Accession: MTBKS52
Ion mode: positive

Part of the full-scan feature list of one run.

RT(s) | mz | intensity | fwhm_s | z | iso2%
456 | 364.150 | 1.3e1 | 5 | - | -
456 | 213.148 | 6.2e1 | 4 | - | -
456 | 159.120 | 3.8e1 | 5 | - | -
456 | 133.104 | 2.4e1 | 5 | - | -
456 | 685.473 | 2.2e1 | 3 | - | -
456 | 253.075 | 1.8e1 | 6 | - | -
456 | 175.074 | 1.7e1 | 4 | - | -
457 | 267.065 | 4.7e1 | 5 | - | -
457 | 177.128 | 4.4e1 | 6 | - | -
457 | 348.276 | 3.7e1 | 4 | - | -
457 | 135.117 | 3.3e1 | 4 | - | -
457 | 425.181 | 1.2e1 | 4 | - | -
457 | 278.225 | 4.3e1 | 4 | - | -
458 | 139.988 | 2.2e1 | 8 | - | -
458 | 165.132 | 1.3e1 | 5 | - | -
459 | 598.320 | 2.4e1 | 4 | - | -
459 | 115.968 | 1.9e1 | 7 | - | -
459 | 241.890 | 1.6e1 | 6 | - | -
459 | 117.933 | 1.2e1 | 5 | - | -
460 | 114.973 | 1.5e1 | 7 | - | -
460 | 171.996 | 1.8e1 | 9 | - | -
460 | 169.982 | 1.6e1 | 3 | - | -
462 | 473.219 | 3.5e1 | 4 | - | -
462 | 121.103 | 3.0e1 | 5 | - | -
462 | 310.098 | 2.9e1 | 5 | - | -
462 | 475.219 | 2.5e1 | 3 | - | -
462 | 123.081 | 1.4e1 | 5 | - | -
462 | 115.079 | 1.3e1 | 5 | - | -
462 | 273.081 | 6.0e1 | 4 | - | -
462 | 137.132 | 5.3e1 | 5 | - | -
462 | 472.218 | 4.3e1 | 3 | - | -
462 | 453.264 | 4.2e1 | 3 | - | -
462 | 133.101 | 4.2e1 | 5 | - | -
462 | 480.230 | 3.7e1 | 5 | - | -
462 | 452.224 | 3.7e1 | 5 | - | -
462 | 105.072 | 3.6e1 | 5 | - | -
462 | 135.120 | 3.3e1 | 5 | - | -
462 | 504.210 | 3.0e1 | 3 | - | -
462 | 205.144 | 2.7e1 | 3 | - | -
462 | 310.091 | 2.7e1 | 4 | - | -
